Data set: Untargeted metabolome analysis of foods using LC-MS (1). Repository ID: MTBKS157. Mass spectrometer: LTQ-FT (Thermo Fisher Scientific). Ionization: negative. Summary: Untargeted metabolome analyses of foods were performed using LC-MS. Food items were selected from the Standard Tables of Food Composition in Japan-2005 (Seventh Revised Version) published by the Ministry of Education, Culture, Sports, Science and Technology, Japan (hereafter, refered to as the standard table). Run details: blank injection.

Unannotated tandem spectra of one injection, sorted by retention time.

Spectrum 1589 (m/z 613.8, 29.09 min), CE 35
"496.4","0.229"
"533.3","0.213"
"544.8","0.211"
"545.6","0.468"
"552.7","0.150"
"555.6","0.163"
"558.1","0.163"
"567.6","0.431"
"581.9","0.521"
"586.5","0.927"
"595.2","1.000"
"595.9","0.779"
"599.8","0.191"
"604.9","0.943"

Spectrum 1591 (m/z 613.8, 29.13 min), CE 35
"465.1","0.090"
"467.0","0.053"
"515.0","0.053"
"545.8","0.121"
"555.0","0.058"
"566.6","0.124"
"567.8","0.244"
"569.1","0.354"
"589.9","1.000"
"594.0","0.194"
"595.9","0.339"

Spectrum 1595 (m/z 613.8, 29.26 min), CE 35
"421.4","0.360"
"520.5","0.139"
"524.0","0.327"
"537.2","0.360"
"540.9","0.470"
"541.7","0.289"
"563.0","0.385"
"567.0","0.281"
"567.7","1.000"
"569.8","0.292"
"572.6","0.156"
"595.6","0.801"
"596.2","0.262"
"605.0","0.689"

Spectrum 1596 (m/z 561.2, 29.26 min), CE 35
"339.1","0.214"
"401.8","0.327"
"413.1","0.191"
"425.2","0.326"
"473.1","0.203"
"477.0","0.646"
"478.0","1.000"
"514.8","0.986"
"515.9","0.197"
"517.1","0.269"
"519.2","0.180"
"529.7","0.314"
"538.0","0.197"
"561.1","0.422"

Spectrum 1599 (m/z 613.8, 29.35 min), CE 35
"329.0","0.286"
"455.9","0.110"
"512.1","0.106"
"531.7","0.090"
"551.8","0.111"
"568.1","0.221"
"570.0","0.260"
"578.3","0.718"
"579.5","0.590"
"581.3","0.144"
"586.5","0.307"
"595.2","1.000"
"595.9","0.210"
"614.0","0.305"

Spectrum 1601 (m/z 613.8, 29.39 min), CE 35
"481.2","0.119"
"516.7","0.083"
"517.9","0.432"
"567.8","1.000"
"569.0","0.555"
"581.2","0.249"
"583.6","0.504"
"590.1","0.346"
"596.0","0.232"
"604.3","0.593"

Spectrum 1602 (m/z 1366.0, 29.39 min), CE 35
"1206.0","1.000"

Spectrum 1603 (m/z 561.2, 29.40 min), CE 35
"283.3","0.378"
"456.7","0.207"
"493.2","0.810"
"493.8","1.000"
"503.2","0.293"
"514.7","0.245"
"515.9","0.234"
"516.8","0.239"
"529.3","0.643"
"537.4","0.741"
"542.6","0.607"
"552.1","0.814"
"552.8","0.296"
"555.7","0.453"

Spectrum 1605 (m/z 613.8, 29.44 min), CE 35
"330.9","0.437"
"454.0","0.142"
"510.3","0.481"
"513.0","0.167"
"521.9","0.486"
"546.6","0.687"
"554.7","0.085"
"567.6","1.000"
"568.6","0.645"
"580.7","0.318"
"584.8","0.146"
"591.0","0.983"
"595.4","0.610"
"605.1","0.417"

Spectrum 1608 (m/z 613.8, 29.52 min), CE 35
"507.8","0.158"
"524.9","0.304"
"543.0","0.117"
"546.0","0.444"
"550.0","0.304"
"554.5","0.217"
"564.3","0.117"
"568.0","1.000"
"577.2","0.701"
"582.9","0.265"
"590.7","0.318"
"596.1","0.202"
"604.3","0.118"

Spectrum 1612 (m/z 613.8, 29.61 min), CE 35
"541.9","0.662"
"551.9","0.207"
"560.9","0.616"
"567.8","0.843"
"572.0","0.148"
"575.4","0.177"
"584.9","0.500"
"595.9","1.000"

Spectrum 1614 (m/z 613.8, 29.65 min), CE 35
"544.7","0.281"
"546.1","0.180"
"549.6","0.783"
"569.9","0.191"
"578.1","0.359"
"589.7","0.681"
"595.2","1.000"

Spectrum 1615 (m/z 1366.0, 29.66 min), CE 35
"852.8","1.000"

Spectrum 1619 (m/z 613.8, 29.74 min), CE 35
"406.4","0.396"
"524.0","0.170"
"527.6","0.254"
"556.5","0.566"
"567.0","0.265"
"567.8","0.149"
"569.8","0.597"
"578.0","0.351"
"590.8","0.915"
"595.8","0.123"
"599.0","0.222"
"602.9","0.528"
"605.4","1.000"
"613.6","0.098"

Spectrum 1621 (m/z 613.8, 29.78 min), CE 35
"529.1","0.283"
"545.8","0.102"
"563.0","0.199"
"565.4","0.193"
"569.8","1.000"
"593.4","0.345"
"595.7","0.516"
"599.9","0.104"
"604.1","0.249"

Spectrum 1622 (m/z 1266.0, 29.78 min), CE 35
"623.9","0.752"
"906.2","1.000"
"1005.9","0.275"
"1106.2","0.975"
"1234.6","0.628"

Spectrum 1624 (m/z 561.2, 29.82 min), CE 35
"354.3","0.238"
"373.4","0.047"
"499.1","0.071"
"503.9","0.096"
"513.0","0.066"
"514.4","0.275"
"515.2","0.061"
"518.0","0.167"
"519.1","0.130"
"528.9","0.071"
"534.1","0.069"
"542.9","1.000"
"551.3","0.052"
"552.2","0.163"

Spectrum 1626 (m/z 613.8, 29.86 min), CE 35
"501.4","0.423"
"510.2","0.194"
"529.0","0.201"
"545.9","0.222"
"552.0","0.189"
"560.1","0.188"
"567.0","0.543"
"569.1","0.264"
"570.1","0.203"
"584.0","0.540"
"590.5","1.000"
"599.7","0.587"
"604.4","0.544"
"613.6","0.257"

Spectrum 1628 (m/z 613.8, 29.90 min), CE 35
"329.1","0.083"
"488.1","0.086"
"511.3","0.124"
"516.6","0.206"
"554.9","0.288"
"567.9","0.511"
"569.4","0.372"
"573.1","0.206"
"577.2","0.079"
"595.9","1.000"
"603.7","0.358"
"604.4","0.538"
"605.9","0.600"
"614.1","0.230"

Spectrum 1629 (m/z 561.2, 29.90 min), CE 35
"357.0","0.361"
"421.2","0.297"
"451.0","0.856"
"472.1","0.216"
"514.5","0.232"
"515.9","0.260"
"517.0","0.535"
"522.8","0.203"
"529.6","0.420"
"537.7","1.000"
"541.0","0.628"
"543.6","0.245"
"551.9","0.421"
"552.9","0.427"

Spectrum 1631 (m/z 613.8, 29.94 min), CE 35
"553.0","0.285"
"566.9","0.197"
"567.9","0.530"
"577.1","0.598"
"590.9","0.700"
"591.5","0.437"
"594.7","0.187"
"598.8","0.863"
"604.5","1.000"
"613.6","0.179"

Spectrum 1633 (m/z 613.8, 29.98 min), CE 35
"455.8","0.102"
"516.4","0.341"
"548.9","0.207"
"550.9","1.000"
"552.3","0.097"
"566.6","0.423"
"567.7","0.907"
"569.3","0.088"
"570.8","0.123"
"581.4","0.226"
"590.3","0.328"
"595.1","0.146"
"596.1","0.291"
"605.4","0.102"

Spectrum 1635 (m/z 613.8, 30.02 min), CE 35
"501.8","0.185"
"539.7","0.296"
"545.0","0.317"
"546.9","0.312"
"555.0","0.510"
"568.0","0.163"
"568.6","0.362"
"571.4","0.370"
"582.3","0.447"
"586.4","0.838"
"590.8","0.735"
"595.6","1.000"
"604.3","0.721"
"605.3","0.262"

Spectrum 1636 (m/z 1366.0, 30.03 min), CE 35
"844.4","0.715"
"1206.3","1.000"
"1346.0","0.417"

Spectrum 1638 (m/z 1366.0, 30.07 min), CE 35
"1342.4","1.000"

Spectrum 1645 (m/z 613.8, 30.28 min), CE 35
"545.8","0.515"
"552.0","0.714"
"560.5","0.546"
"562.9","0.469"
"569.7","0.464"
"581.5","0.229"
"583.1","0.383"
"585.6","0.374"
"590.7","0.212"
"591.6","0.304"
"593.9","0.330"
"595.8","1.000"
"604.7","0.311"
"613.9","0.496"

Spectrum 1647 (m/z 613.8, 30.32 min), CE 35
"517.1","0.245"
"520.0","0.142"
"553.7","0.102"
"567.1","0.365"
"567.9","0.829"
"570.7","0.167"
"576.8","0.845"
"582.0","1.000"
"589.8","0.610"
"591.0","0.802"
"594.8","0.167"
"595.9","0.143"
"604.8","0.291"
"611.6","0.152"

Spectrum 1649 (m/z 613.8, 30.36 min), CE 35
"382.4","0.166"
"468.0","0.074"
"565.3","0.196"
"566.9","0.209"
"567.8","0.138"
"595.6","1.000"
"599.7","0.138"
"607.4","0.183"

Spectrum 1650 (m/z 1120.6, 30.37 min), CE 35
"1032.6","0.393"
"1092.4","1.000"

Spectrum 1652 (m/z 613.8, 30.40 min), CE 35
"540.0","0.102"
"552.2","0.082"
"566.6","0.219"
"567.3","0.060"
"568.1","0.252"
"582.3","0.262"
"585.9","0.762"
"590.2","0.263"
"591.8","0.320"
"595.3","0.302"
"596.1","0.137"
"604.1","0.339"
"604.8","0.604"
"605.8","1.000"

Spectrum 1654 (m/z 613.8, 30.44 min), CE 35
"315.0","0.190"
"343.1","0.795"
"512.1","0.216"
"525.3","0.086"
"526.3","0.122"
"534.9","0.097"
"537.1","0.073"
"559.6","0.285"
"567.0","1.000"
"567.8","0.160"
"572.8","0.227"
"585.6","0.132"
"595.8","0.260"
"605.0","0.266"

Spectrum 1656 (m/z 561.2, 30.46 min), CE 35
"371.1","0.110"
"428.8","0.393"
"488.1","0.186"
"492.9","0.195"
"499.4","0.299"
"513.7","0.212"
"514.7","0.151"
"516.5","0.700"
"519.2","0.203"
"524.9","0.312"
"528.5","0.225"
"537.9","0.443"
"542.9","1.000"
"544.1","0.133"

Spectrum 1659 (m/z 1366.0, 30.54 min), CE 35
"1205.9","1.000"
"1308.6","0.880"
"1366.0","0.835"

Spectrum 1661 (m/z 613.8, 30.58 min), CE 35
"498.0","0.179"
"523.8","0.144"
"540.8","0.127"
"544.7","0.265"
"545.9","0.284"
"557.0","0.180"
"567.0","0.472"
"568.2","0.112"
"577.3","0.152"
"577.9","0.203"
"583.4","0.113"
"584.9","0.132"
"590.5","0.242"
"595.5","1.000"

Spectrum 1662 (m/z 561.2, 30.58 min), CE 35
"415.9","0.149"
"446.3","0.275"
"474.6","0.217"
"488.0","0.240"
"489.7","0.109"
"498.8","0.287"
"514.6","1.000"
"515.2","0.110"
"516.3","0.264"
"517.2","0.392"
"537.9","0.437"
"542.6","0.460"
"543.3","0.245"
"551.9","0.406"

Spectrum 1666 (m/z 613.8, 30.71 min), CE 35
"453.7","0.134"
"495.2","0.243"
"523.8","0.087"
"549.4","0.105"
"559.0","0.226"
"567.6","1.000"
"568.6","0.138"
"569.9","0.098"
"576.0","0.182"
"581.1","0.329"
"583.4","0.207"
"590.0","0.207"
"595.9","0.611"
"604.4","0.387"

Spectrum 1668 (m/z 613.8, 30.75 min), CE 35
"242.2","0.289"
"524.5","0.211"
"547.5","0.107"
"567.7","1.000"
"570.6","0.127"
"573.4","0.708"
"581.9","0.181"
"590.1","0.367"
"591.3","0.490"
"595.3","0.510"
"596.3","0.409"
"598.8","0.673"
"605.3","0.774"

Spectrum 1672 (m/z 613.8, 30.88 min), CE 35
"427.8","0.171"
"466.2","0.073"
"535.6","0.102"
"545.3","0.148"
"550.9","0.292"
"553.1","0.506"
"568.0","1.000"
"573.4","0.078"
"577.9","0.112"
"582.1","0.317"
"585.8","0.129"
"594.9","0.137"
"595.8","0.194"
"604.2","0.637"

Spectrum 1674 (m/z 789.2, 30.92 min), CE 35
"601.3","0.262"
"625.0","0.640"
"743.3","0.236"
"744.5","0.311"
"768.5","0.549"
"772.2","1.000"

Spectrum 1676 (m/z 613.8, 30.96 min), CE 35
"191.0","0.253"
"511.2","0.140"
"523.7","0.140"
"525.6","0.196"
"539.8","0.132"
"546.1","0.327"
"567.7","0.714"
"568.5","0.485"
"571.7","0.177"
"581.1","0.177"
"587.6","0.219"
"589.4","0.277"
"595.4","1.000"
"596.1","0.248"

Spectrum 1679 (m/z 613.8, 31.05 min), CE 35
"522.8","1.000"
"524.4","0.373"
"541.5","0.426"
"550.2","0.942"
"551.6","0.092"
"567.9","0.627"
"568.7","0.387"
"569.5","0.291"
"577.0","0.180"
"590.5","0.245"
"596.0","0.286"
"613.8","0.326"

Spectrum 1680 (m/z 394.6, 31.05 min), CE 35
"211.1","0.376"
"231.8","0.224"
"294.7","0.459"
"296.0","0.205"
"327.3","0.183"
"333.1","0.186"
"338.9","0.157"
"347.8","0.268"
"349.0","0.315"
"350.6","0.261"
"351.4","0.407"
"367.3","0.206"
"375.8","1.000"
"376.7","0.795"

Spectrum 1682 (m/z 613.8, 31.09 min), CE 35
"385.9","0.107"
"469.9","0.530"
"499.2","0.141"
"523.8","0.408"
"533.0","0.323"
"551.0","0.364"
"567.6","0.456"
"569.7","1.000"
"581.2","0.117"
"595.5","0.402"

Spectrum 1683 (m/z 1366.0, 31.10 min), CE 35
"557.1","0.270"
"1035.8","1.000"

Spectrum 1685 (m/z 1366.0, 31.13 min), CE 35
"1261.2","1.000"

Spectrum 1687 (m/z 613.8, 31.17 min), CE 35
"467.0","0.273"
"470.2","0.067"
"517.2","0.095"
"527.7","0.358"
"546.0","0.152"
"549.1","0.255"
"566.4","0.470"
"567.8","1.000"
"577.8","0.307"
"581.7","0.309"
"590.5","0.806"
"595.9","0.411"
"604.3","0.101"
"611.8","0.407"

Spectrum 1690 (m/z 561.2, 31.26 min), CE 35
"415.0","0.075"
"478.4","0.195"
"486.7","0.258"
"498.5","0.053"
"514.9","0.981"
"516.8","0.268"
"524.9","0.362"
"529.6","0.383"
"531.6","0.325"
"533.7","0.048"
"538.8","0.181"
"542.9","1.000"
"543.7","0.199"
"552.8","0.160"

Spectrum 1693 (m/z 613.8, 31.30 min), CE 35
"304.2","0.141"
"409.3","0.070"
"525.7","1.000"
"526.6","0.146"
"554.1","0.367"
"567.1","0.183"
"567.9","0.220"
"569.8","0.162"
"578.0","0.231"
"581.3","0.556"
"589.3","0.138"
"595.2","0.691"
"596.0","0.042"

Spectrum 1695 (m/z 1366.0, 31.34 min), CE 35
"1343.4","1.000"

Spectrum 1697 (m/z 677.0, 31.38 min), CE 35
"448.9","0.718"
"530.8","0.739"
"610.0","0.111"
"631.0","1.000"
"632.6","0.536"
"658.8","0.463"
"670.6","0.870"

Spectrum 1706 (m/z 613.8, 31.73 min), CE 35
"295.0","0.275"
"465.5","0.240"
"467.0","0.322"
"500.7","0.274"
"524.1","0.217"
"525.6","0.225"
"552.9","0.167"
"567.9","0.461"
"569.7","0.312"
"581.7","0.875"
"590.4","0.628"
"595.6","0.355"
"604.4","0.839"
"605.2","1.000"

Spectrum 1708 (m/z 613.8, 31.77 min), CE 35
"415.9","0.063"
"443.4","0.138"
"468.2","0.057"
"520.7","0.379"
"524.0","0.052"
"524.7","0.350"
"546.3","0.180"
"552.4","0.180"
"567.4","0.380"
"568.2","0.357"
"584.4","0.185"
"590.9","0.435"
"595.4","1.000"
"598.9","0.085"

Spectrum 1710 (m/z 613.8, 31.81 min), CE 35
"382.3","0.140"
"500.3","0.154"
"514.2","0.296"
"522.6","0.284"
"523.8","0.194"
"555.7","0.112"
"568.1","0.306"
"568.9","0.103"
"577.6","0.269"
"581.4","0.497"
"585.8","0.583"
"591.1","0.963"
"592.1","0.277"
"596.2","1.000"

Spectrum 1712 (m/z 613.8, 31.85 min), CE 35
"394.9","0.094"
"498.3","0.338"
"516.0","0.139"
"540.1","0.149"
"559.9","0.177"
"560.7","0.547"
"562.2","0.377"
"567.0","0.537"
"567.9","0.566"
"569.3","1.000"
"570.3","0.101"
"592.1","0.071"
"595.3","0.179"
"604.2","0.223"

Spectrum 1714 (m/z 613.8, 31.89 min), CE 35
"247.3","0.055"
"391.9","0.344"
"440.1","0.093"
"469.9","0.055"
"478.0","0.079"
"545.8","0.051"
"551.8","0.346"
"560.8","0.403"
"567.3","0.216"
"568.3","0.096"
"572.8","0.060"
"584.8","0.055"
"591.0","1.000"
"599.0","0.060"

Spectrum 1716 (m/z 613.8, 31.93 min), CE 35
"551.8","0.260"
"552.5","0.338"
"565.8","0.711"
"567.0","0.620"
"567.9","1.000"
"575.1","0.373"
"576.4","0.140"
"590.3","0.501"
"591.2","0.544"
"595.9","0.286"

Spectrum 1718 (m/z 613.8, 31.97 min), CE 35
"399.5","0.090"
"401.5","0.558"
"451.2","0.175"
"509.8","0.181"
"529.2","0.708"
"545.9","0.095"
"567.8","0.772"
"577.1","0.189"
"582.4","1.000"
"586.2","0.096"
"590.6","0.211"
"594.0","0.139"
"595.7","0.695"
"604.7","0.489"

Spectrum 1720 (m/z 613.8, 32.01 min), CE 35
"496.3","0.151"
"515.3","0.101"
"525.9","0.164"
"546.1","0.283"
"555.0","0.527"
"567.1","0.367"
"569.2","0.428"
"583.3","0.506"
"586.0","0.206"
"595.5","0.874"
"596.2","0.152"
"598.8","1.000"
"605.2","0.495"
"613.8","0.273"

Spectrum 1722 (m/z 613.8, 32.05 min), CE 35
"444.6","0.113"
"511.3","0.180"
"532.0","0.125"
"539.0","0.268"
"542.6","0.215"
"544.9","0.349"
"553.2","0.312"
"568.0","0.730"
"572.1","0.244"
"576.7","0.120"
"587.4","0.881"
"593.0","0.340"
"595.4","0.547"
"604.4","1.000"

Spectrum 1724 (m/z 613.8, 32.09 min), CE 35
"521.0","0.212"
"545.6","0.159"
"559.0","0.157"
"560.7","0.128"
"567.6","0.992"
"568.5","0.966"
"569.7","0.322"
"571.1","0.645"
"587.4","0.378"
"590.9","0.519"
"595.1","0.727"
"595.9","0.389"
"605.1","1.000"
